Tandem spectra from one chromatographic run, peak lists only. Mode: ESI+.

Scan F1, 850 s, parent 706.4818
157.0990/115;195.1512/74;389.2533/93;429.2670/108;437.7930/72;447.2867/85;563.3609/83;583.3888/75;621.4099/77;687.1328/83;703.7260/65;703.9515/119;704.2382/109;706.4778/999

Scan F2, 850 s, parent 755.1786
117.0907/106;157.1207/59;287.1713/59;397.2448/58;482.3154/59;489.3197/75;663.4463/60;679.4594/59;702.1333/61;702.4814/72;714.7134/66;736.4948/72;753.5208/94;755.1763/999

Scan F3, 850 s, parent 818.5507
122.0636/73;158.1256/88;175.1330/80;445.7826/84;525.3456/86;653.4947/77;706.4533/76;728.4639/82;765.5416/110;773.5114/73;815.8284/93;816.0596/131;816.5259/105;818.5513/999

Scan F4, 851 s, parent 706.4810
137.1060/45;175.1290/52;389.2473/71;409.2609/49;438.2755/50;447.2837/68;467.3026/60;670.4424/57;679.4501/55;703.4448/75;703.9524/91;704.2085/60;704.9615/45;706.4796/999

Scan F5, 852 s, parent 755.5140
157.1246/100;388.2666/101;389.2474/102;395.2571/137;419.2515/123;468.2880/103;540.3584/109;621.4116/120;679.4592/114;714.4720/149;715.4692/112;749.9445/111;752.4884/179;755.5095/999

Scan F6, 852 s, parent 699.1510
186.1254/452;273.1810/466;380.2453/484;380.7439/536;387.2332/443;389.2459/515;409.2637/772;438.2852/711;447.2923/636;467.3028/999;467.8120/487;496.3298/490;697.1315/510;697.4704/631

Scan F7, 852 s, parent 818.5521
374.2234/73;576.8705/82;613.4010/91;760.5111/86;764.1906/70;764.8311/106;769.5415/99;777.0432/91;794.2970/71;813.3004/66;814.5569/66;815.0286/77;816.5695/77;818.5540/999

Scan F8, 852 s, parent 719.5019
186.1184/375;364.7388/371;401.2543/395;431.2726/513;438.2813/753;489.3346/419;489.8270/354;576.3830/381;663.0992/358;716.1478/563;716.4868/999;716.7872/668;716.8309/486;717.1501/661

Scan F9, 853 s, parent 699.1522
117.0897/607;186.1220/849;380.2470/569;380.7519/468;389.2457/582;409.2635/999;409.7653/580;438.2864/836;467.2998/512;496.3312/770;496.8275/629;563.3714/580;603.4027/476;697.1349/664

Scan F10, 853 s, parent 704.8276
157.1006/381;175.1302/652;389.2513/406;438.2837/492;467.3039/535;496.3206/400;505.3235/424;526.3541/350;621.4150/630;679.4643/529;680.4717/387;701.4689/489;701.8088/999;702.1414/489

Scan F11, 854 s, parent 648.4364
140.9602/151;144.0797/165;186.1214/158;394.2593/181;410.7729/163;424.2596/156;447.2845/176;460.9267/211;562.8460/154;596.0446/160;645.1786/176;645.4317/243;645.9274/163;648.4400/999

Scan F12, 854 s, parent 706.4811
371.2422/23;409.2623/28;409.7651/23;429.2802/24;438.2925/29;447.2939/31;467.3068/47;467.8128/20;496.3327/34;496.8068/21;525.8542/23;563.3823/27;703.4572/23;706.4792/999

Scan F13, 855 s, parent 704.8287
117.0930/633;166.1291/608;233.1767/701;351.2218/723;371.2408/633;389.2507/791;438.2834/710;467.3116/854;505.3385/969;525.3434/999;622.4274/612;648.4406/663;701.4714/952;701.8072/986

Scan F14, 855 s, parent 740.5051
108.0852/146;117.0921/140;233.1717/69;389.2407/85;438.2866/86;467.3100/140;505.3358/106;683.4578/94;686.8042/163;687.1357/84;704.2687/72;719.4783/80;738.5312/123;740.4998/999

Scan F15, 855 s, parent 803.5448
117.0936/97;175.1290/92;233.1750/119;409.7774/102;447.2954/95;539.3843/77;668.1193/81;750.1684/119;763.0279/103;784.5287/83;800.2123/103;801.2012/117;801.5407/113;803.5394/999

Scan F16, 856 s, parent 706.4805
186.1227/18;233.1746/21;409.2630/19;438.2897/17;438.7872/16;447.2949/22;467.2993/27;467.8052/19;496.3259/17;563.3811/20;703.9580/24;704.2176/17;704.7104/23;706.4819/999

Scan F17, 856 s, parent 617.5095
321.2411/661;322.2398/160;333.2283/91;334.2421/86;389.2530/108;415.9787/209;416.9515/92;455.9885/117;475.9910/242;477.9863/344;540.0051/566;558.0164/292;615.4778/112;617.5104/999

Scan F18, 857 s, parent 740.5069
115.0776/66;179.1143/59;263.0565/58;409.2531/61;550.3664/64;649.4205/69;661.4231/64;686.7925/75;687.1403/69;687.4525/118;721.1631/79;737.5112/67;738.5228/67;740.5036/999

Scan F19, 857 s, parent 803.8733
157.1081/101;279.1873/67;333.1858/70;409.2660/84;468.7928/66;555.3641/87;564.3745/84;592.3604/72;706.4783/69;750.1575/78;765.7493/105;801.5137/100;802.3029/85;803.8747/999

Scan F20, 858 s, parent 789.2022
349.8788/60;486.2629/93;491.3118/63;502.2660/69;504.2623/64;533.3508/84;562.3505/73;686.8006/73;735.8113/76;740.4963/107;759.6937/61;765.0349/65;773.4673/78;789.1996/999

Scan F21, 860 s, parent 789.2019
115.0744/82;233.1728/78;447.2910/62;475.2904/88;532.3354/60;662.1191/62;729.6243/60;735.4772/61;735.8192/141;747.2491/92;753.4858/72;786.1201/58;787.5379/71;789.2001/999

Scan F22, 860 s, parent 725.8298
117.0895/123;388.2404/86;389.2411/88;438.2731/87;467.3047/136;496.8351/104;504.3192/88;505.3237/92;554.3708/114;621.4293/91;682.4654/110;706.1401/95;706.4847/201;725.8246/999

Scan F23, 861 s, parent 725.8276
108.0883/55;157.1027/62;159.1382/49;175.1359/53;389.2531/60;409.7624/51;467.3071/50;468.3051/46;505.3364/81;583.3350/47;641.9325/67;706.1480/63;706.4738/76;725.8248/999

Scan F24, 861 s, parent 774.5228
108.0883/104;195.1468/128;477.2914/97;482.3108/85;621.4099/83;696.4806/87;720.8181/102;721.1514/92;725.4846/110;728.9827/89;771.1927/77;771.5314/84;772.1743/87;774.5258/999

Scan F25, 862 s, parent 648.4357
157.1036/115;176.1290/121;257.2176/128;285.2351/113;380.2392/136;437.2723/207;554.3464/115;634.0771/117;645.1775/119;645.4346/169;645.6957/220;646.4551/134;646.5260/138;648.4305/999

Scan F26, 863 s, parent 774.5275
115.0745/82;197.1207/63;438.2969/75;453.2892/61;540.3646/64;716.5079/71;720.8255/59;729.4770/73;729.9739/59;739.8201/73;770.5397/84;771.5034/83;772.5054/65;774.5226/999

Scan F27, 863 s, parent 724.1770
175.1315/388;409.2613/347;438.2835/440;467.8052/361;468.3226/315;496.3272/359;583.3946/806;621.4078/359;679.4502/420;720.8101/369;721.1566/999;721.4896/586;721.8301/664;722.1616/430

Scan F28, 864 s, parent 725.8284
117.0914/47;186.1251/44;351.2257/32;380.2449/33;447.2946/30;467.3071/54;496.3344/28;496.8234/50;525.3618/41;554.3826/30;563.3755/39;621.4194/31;679.4664/53;725.8282/999

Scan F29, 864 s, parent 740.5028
175.1286/46;233.1727/49;371.2222/54;438.2791/51;505.3417/46;519.3521/55;634.8245/51;687.1386/80;696.4600/59;717.1688/47;723.4760/49;724.6765/46;737.4958/47;740.5007/999

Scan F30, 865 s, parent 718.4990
175.1312/334;351.2141/433;389.2473/400;409.2666/579;438.2844/861;447.2939/459;467.3063/555;496.3260/459;497.3291/483;525.3475/426;554.3603/440;583.3997/361;716.1430/999;716.8141/365

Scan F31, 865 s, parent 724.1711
197.1101/430;233.1769/502;313.1949/446;351.2145/597;371.2394/569;380.2418/393;389.2481/616;409.2606/490;496.3307/578;563.3647/449;679.4625/493;681.7072/399;721.1485/999;721.4802/833

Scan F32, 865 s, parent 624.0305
477.9875/72;540.0055/160;558.0150/42;622.0287/999

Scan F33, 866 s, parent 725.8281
117.0903/42;409.2673/28;438.2874/36;438.7874/28;447.2934/24;467.3101/32;496.3313/30;506.3430/19;525.3491/28;554.3701/27;621.4173/43;680.4578/32;723.9909/20;725.8279/999

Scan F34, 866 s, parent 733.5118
402.2531/313;402.7534/316;409.7650/313;438.7950/430;460.7963/267;489.3155/567;496.3222/303;547.8753/298;554.3796/445;583.3659/277;730.8228/360;731.1642/557;731.4854/999;731.8263/256

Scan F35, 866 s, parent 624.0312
477.9876/61;540.0034/143;558.0161/54;622.0291/999

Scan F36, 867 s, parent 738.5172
186.1220/569;359.2363/425;447.2957/497;488.7926/435;525.3470/538;640.9517/430;687.1230/528;696.7016/656;730.7488/456;734.8214/435;735.4922/989;735.8306/651;736.1649/522;736.5023/999

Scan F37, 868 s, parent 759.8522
233.1676/88;351.2148/97;402.2585/123;438.2929/151;460.2953/79;496.3206/76;701.8118/113;706.1484/147;706.4810/349;706.8127/95;718.2312/91;718.4904/116;719.0089/99;759.8482/999

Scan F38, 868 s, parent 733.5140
380.7597/353;409.2558/403;447.2884/403;467.2854/376;496.3147/392;496.8292/392;547.3545/372;554.8578/462;563.3700/419;730.8246/999;731.1531/560;731.4991/701;731.8168/466;731.8996/353

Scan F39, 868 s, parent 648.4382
99.0830/179;322.2017/156;327.2223/337;380.2356/166;408.2481/169;520.3323/206;533.5027/156;583.3468/184;610.4704/159;644.0139/159;645.1908/176;645.4440/196;646.4559/242;648.4384/999

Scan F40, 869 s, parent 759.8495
150.0944/64;409.7696/65;438.2912/49;461.2990/43;489.3164/72;489.8098/47;547.3574/57;621.4058/44;706.1443/122;706.4724/104;718.2094/45;718.4692/49;757.5176/54;759.8501/999

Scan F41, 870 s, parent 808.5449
309.2490/107;330.2137/112;388.7256/99;450.2818/108;466.3008/103;508.9865/95;590.8696/100;613.4065/100;707.1313/107;707.7401/122;743.8806/103;766.0127/135;806.4085/96;808.5497/999

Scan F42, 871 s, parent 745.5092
389.2527/163;467.3074/150;467.8121/161;525.3499/117;554.8754/123;687.4673/146;725.4842/120;725.8317/138;726.1487/204;737.5048/148;743.4810/191;743.7361/166;744.0065/239;745.5130/999

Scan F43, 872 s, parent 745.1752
351.2260/84;429.2791/55;467.2966/61;679.4655/52;686.8030/71;687.1418/74;687.4908/58;687.8055/60;725.4878/80;725.8326/58;726.4968/52;742.7595/54;743.4940/75;745.1724/999

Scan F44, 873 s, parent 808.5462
253.1739/113;267.1744/116;460.3079/118;467.3070/116;616.7086/116;718.4808/122;738.5058/130;750.5025/109;751.1666/124;755.1904/125;759.8501/109;792.2015/115;806.3087/135;808.5446/999

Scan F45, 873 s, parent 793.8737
409.2541/127;453.2818/126;467.2957/113;540.8647/137;667.7751/106;740.1703/191;745.4808/99;751.2490/108;755.1974/94;790.0552/107;791.2007/102;792.0110/107;792.3058/171;793.8740/999

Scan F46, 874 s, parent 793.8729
395.2521/62;597.0730/63;706.4684/77;736.4768/65;740.1686/139;740.5068/152;740.8341/135;748.0984/60;751.9901/65;754.8614/68;763.6651/60;791.5142/151;791.7874/73;793.8753/999

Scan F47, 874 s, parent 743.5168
175.1361/487;380.2379/483;409.7614/544;438.7896/628;447.2931/592;467.3082/660;496.3358/939;496.8303/495;679.4539/479;740.1729/854;740.4991/999;740.8456/604;741.1739/653;741.8795/503

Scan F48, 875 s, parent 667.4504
123.9375/92;209.1405/83;284.8142/98;297.9344/97;409.2660/133;415.9322/82;447.3020/121;453.2893/84;504.3230/80;578.7030/80;639.7683/82;648.9476/79;664.2001/102;667.4478/999

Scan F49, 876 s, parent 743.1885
175.1299/328;215.1473/375;438.2791/363;447.2911/450;467.2989/485;467.8103/410;554.3610/343;622.4207/346;737.4947/523;740.1615/439;740.5045/839;740.8357/999;741.1729/311;741.5056/395

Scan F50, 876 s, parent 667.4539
165.9200/137;215.1407/139;343.9076/139;392.0421/160;393.2527/162;435.9421/147;452.2944/139;475.8209/137;505.3312/174;571.3633/217;577.3396/143;627.3942/182;665.8480/156;667.4528/999

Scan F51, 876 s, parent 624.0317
477.9890/75;540.0026/157;558.0151/44;622.0285/999

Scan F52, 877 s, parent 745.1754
157.1025/29;175.1315/44;400.2576/27;409.7698/37;438.2901/37;438.7786/43;447.2873/34;496.8378/38;554.3860/28;699.4785/34;737.4984/46;743.0724/28;743.5043/27;745.1740/999

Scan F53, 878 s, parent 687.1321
190.8967/178;195.0087/238;204.1143/176;364.2177/193;407.2879/171;409.2543/183;479.6752/206;526.8677/183;609.4159/191;671.7775/173;684.8389/173;684.9493/201;685.4553/359;687.1327/999

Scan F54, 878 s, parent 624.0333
477.9873/58;540.0057/124;558.0139/52;622.0282/999

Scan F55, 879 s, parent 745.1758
117.0909/22;175.1329/25;371.2434/27;389.2449/20;409.2647/26;438.2905/35;447.2888/29;496.3213/22;505.3379/24;679.4597/33;725.8296/23;742.7587/20;743.4855/21;745.1752/999

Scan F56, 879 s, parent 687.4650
134.0185/221;165.1161/211;195.0076/277;383.1130/214;666.0895/239;668.1147/227;670.7100/224;684.9498/555;685.1984/391;685.2236/381;685.4394/532;685.4804/394;685.6975/356;687.4734/999

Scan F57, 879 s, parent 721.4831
115.0756/435;389.2429/350;409.7634/470;437.7850/482;447.2975/384;525.3407/534;545.3824/333;641.9402/346;667.7821/700;681.4645/504;681.6969/341;719.4858/448;719.5743/354;721.4866/999

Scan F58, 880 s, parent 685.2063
371.2282/353;380.2475/568;460.9615/382;468.0991/348;518.9943/377;545.3591/353;659.5975/367;667.3022/382;681.4891/358;682.4679/436;682.8024/382;683.1381/583;683.4872/485;685.2072/999

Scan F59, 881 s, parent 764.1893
117.0912/361;495.3226/325;518.9900/247;706.4981/364;707.4722/277;721.9880/509;730.4913/253;744.8543/301;745.1769/740;745.5080/349;760.1832/460;760.5305/307;761.8989/268;764.1931/999

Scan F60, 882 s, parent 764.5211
313.2099/139;505.3288/144;706.4642/167;707.1837/159;721.7305/155;721.9830/255;724.9780/128;730.6639/129;744.8376/366;745.1780/283;745.5121/324;745.8777/134;762.2891/130;764.5203/999

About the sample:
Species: Homo sapiens
Instrument: maXis
Study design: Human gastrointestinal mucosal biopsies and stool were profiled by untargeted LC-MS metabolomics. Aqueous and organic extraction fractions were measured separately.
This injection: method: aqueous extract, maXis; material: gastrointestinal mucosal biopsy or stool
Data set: Human dataset
Repository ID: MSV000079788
